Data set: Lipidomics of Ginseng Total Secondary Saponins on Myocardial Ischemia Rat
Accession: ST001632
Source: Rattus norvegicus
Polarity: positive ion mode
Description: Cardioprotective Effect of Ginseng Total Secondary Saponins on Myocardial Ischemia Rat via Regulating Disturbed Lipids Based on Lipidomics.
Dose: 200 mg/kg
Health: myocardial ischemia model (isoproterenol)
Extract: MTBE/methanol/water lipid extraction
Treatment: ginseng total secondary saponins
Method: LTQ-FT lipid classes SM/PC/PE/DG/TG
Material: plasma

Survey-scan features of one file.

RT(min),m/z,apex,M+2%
12.65,786.599,1.2e7,11
12.70,837.620,2.5e5,-
12.70,808.583,1.9e5,-
12.70,768.553,1.4e5,-
12.71,812.616,1.9e6,13
12.71,822.636,1.1e5,-
12.71,718.575,7.8e4,-
12.73,744.554,7.5e4,-
12.74,720.590,3.2e5,-
12.74,824.616,3.1e5,-
12.74,794.605,1.7e5,-
12.74,774.601,1.5e5,-
12.76,744.590,5.9e4,-
12.77,536.165,7.2e5,18
12.77,746.605,6.5e5,-
12.77,796.621,3.7e5,-
12.77,537.164,1.5e5,-
12.79,838.632,6.9e5,13
12.79,800.616,6.2e5,8
12.82,772.621,1.3e5,-
12.82,636.556,9.0e4,-
12.85,752.558,1.9e5,-
12.88,762.600,2.4e6,10
12.89,788.616,4.1e6,11
12.89,759.638,4.8e5,-
12.91,850.251,2.4e5,36
12.94,811.668,4.6e6,12
12.94,785.653,9.2e5,11
12.94,814.631,6.7e5,14
12.94,833.651,1.1e5,-
12.94,405.834,1.0e5,-
13.01,777.619,4.8e4,-
13.03,866.663,6.7e4,-
13.04,696.538,1.5e5,-
13.04,802.631,1.0e5,-
13.06,638.571,2.4e5,-
13.06,773.652,1.6e5,-
13.06,780.590,9.0e4,-
13.06,782.569,5.2e4,-
13.06,806.608,4.2e4,-
13.07,731.491,3.7e5,-
13.07,824.653,1.1e5,-
13.07,850.668,7.0e4,-
13.07,701.493,5.2e4,-
13.07,774.635,5.0e4,-
13.09,764.574,9.2e4,-
13.10,680.479,2.1e6,12
13.10,663.453,2.8e5,-
13.12,799.668,6.4e5,14
13.13,685.435,5.2e4,-
13.18,790.632,5.9e5,-
13.18,816.647,1.8e5,-
13.19,610.184,1.5e6,26
13.21,835.666,2.1e5,-
13.22,813.683,9.5e6,12
13.22,406.842,2.8e5,-
13.24,787.669,2.1e6,11
13.24,809.650,6.7e4,-
13.24,868.679,5.7e4,-
13.24,814.732,3.7e4,-
13.24,814.792,3.3e4,-
13.25,842.664,7.9e4,-
13.25,813.715,5.4e4,-
13.27,836.670,1.2e5,-
13.27,839.699,6.7e4,-
13.28,813.631,5.1e4,-
13.28,813.759,2.6e4,-
13.30,924.270,3.0e5,53
13.31,810.682,5.9e4,-
13.33,784.666,4.1e4,-
13.34,815.703,1.2e5,-
13.36,789.686,3.8e4,-
13.37,878.700,4.3e4,-
13.39,852.684,7.7e4,-
13.39,722.608,5.2e4,-
13.40,801.684,3.5e6,13
13.40,827.700,3.1e5,25
13.40,400.842,9.2e4,-
13.42,856.678,4.4e4,-
13.43,823.666,1.6e5,-
13.43,811.626,1.7e4,-
13.45,620.561,1.0e5,-
13.45,759.572,2.8e4,-
13.45,802.729,2.1e4,-
13.48,798.681,7.3e4,-
13.49,894.695,6.4e4,-
13.49,774.253,4.3e4,-
13.49,720.593,3.3e4,-
13.49,420.259,2.9e4,-
13.51,701.494,5.8e4,-
13.51,814.577,5.0e4,-
13.55,647.459,1.4e5,-
13.57,870.695,9.5e4,-
13.58,815.698,8.8e6,11
13.58,684.203,9.0e5,28
13.58,837.682,3.0e5,-
13.58,841.716,2.9e5,-
13.58,408.351,1.0e5,-
13.63,648.629,2.2e5,-
13.64,792.595,9.8e4,-
13.64,622.614,9.3e4,-
13.66,812.697,1.5e5,-
13.67,999.290,2.3e5,46
13.67,696.538,2.2e5,-
13.67,998.290,2.1e5,-
13.67,809.622,1.8e5,-
13.67,687.571,3.6e4,-
13.67,680.480,2.2e4,-
13.69,1049.301,4.9e4,-
13.69,778.421,3.8e4,-
13.69,704.597,3.7e4,-
13.70,706.613,9.0e4,-
13.73,851.697,6.9e4,-
13.75,829.715,8.0e5,13
13.75,622.577,1.7e5,-
13.75,403.233,5.9e4,-
13.75,793.599,5.5e4,-
13.75,813.684,3.3e4,-
13.76,679.511,1.3e5,-
13.78,668.655,6.7e4,-
13.78,1012.856,2.5e4,-
13.81,636.629,3.0e5,-
13.81,420.259,3.2e4,-
13.87,940.739,1.1e5,31
13.89,938.286,4.3e4,-
13.90,958.750,2.8e4,-
13.90,425.215,2.1e4,-
13.90,940.284,2.0e4,-
13.95,966.755,3.7e5,20
13.95,848.272,4.5e4,-
13.95,811.629,1.2e4,-
13.99,650.644,8.6e5,10
13.99,812.655,2.0e5,20
13.99,843.731,1.1e5,-
13.99,672.626,9.6e4,-
13.99,632.633,3.7e4,-
14.02,706.613,4.9e4,-
14.04,992.771,3.7e5,28
14.04,916.739,8.7e4,-
14.08,758.221,4.6e5,36
14.08,809.232,1.6e5,30
14.08,934.750,3.4e4,-
14.11,1072.309,6.4e4,83
14.14,942.754,6.5e5,22
14.14,947.710,4.6e4,-
14.16,664.660,2.1e5,-
14.22,1019.783,3.8e4,-
14.23,968.770,1.1e6,27
14.23,973.726,6.9e4,-
14.23,989.700,3.3e4,-
14.28,923.710,2.3e4,-
14.29,533.527,3.7e4,-
14.31,892.739,7.9e4,18
14.34,918.755,4.0e5,20
14.34,994.786,2.7e5,21
14.34,964.901,7.1e4,-
14.34,442.389,1.7e4,-
14.39,972.792,3.6e4,-
14.43,944.770,1.4e6,20
14.43,949.726,5.4e4,-
14.43,420.259,3.1e4,-
14.43,965.700,3.0e4,-
14.45,922.291,7.3e4,-
14.45,697.541,6.9e4,-
14.45,793.599,2.9e4,-
14.45,472.385,2.6e4,-
14.49,403.233,9.7e4,-
14.51,868.739,8.4e4,-
14.51,420.259,5.8e4,-
14.51,680.479,2.3e4,-
14.52,996.802,6.7e4,-
14.54,714.618,1.6e5,-
14.54,459.321,3.2e4,-
14.55,906.755,3.8e4,-
14.55,798.588,2.9e4,-
14.55,1105.900,2.6e4,-
14.57,886.749,3.9e4,-
14.57,842.725,2.4e4,-
14.57,404.236,1.7e4,-
14.58,970.786,6.0e5,21
14.60,1146.328,8.6e4,97
14.64,894.754,7.3e5,20
14.67,883.252,4.1e5,48
14.67,833.241,3.0e5,38
14.69,925.725,9.9e4,-
14.69,997.805,6.2e4,-
14.72,832.241,5.1e5,-
14.72,921.707,3.3e4,-
14.73,920.770,2.7e6,19
14.73,972.803,1.1e5,-
14.73,460.385,5.8e4,-
14.75,972.785,8.2e4,-
14.76,946.786,5.7e5,21
14.76,810.626,5.5e4,-
14.76,920.830,2.5e4,-
14.78,844.739,1.1e5,-
14.78,403.233,1.0e5,-
14.78,420.259,7.3e4,-
14.79,896.770,4.8e5,22
14.79,870.755,4.1e5,20
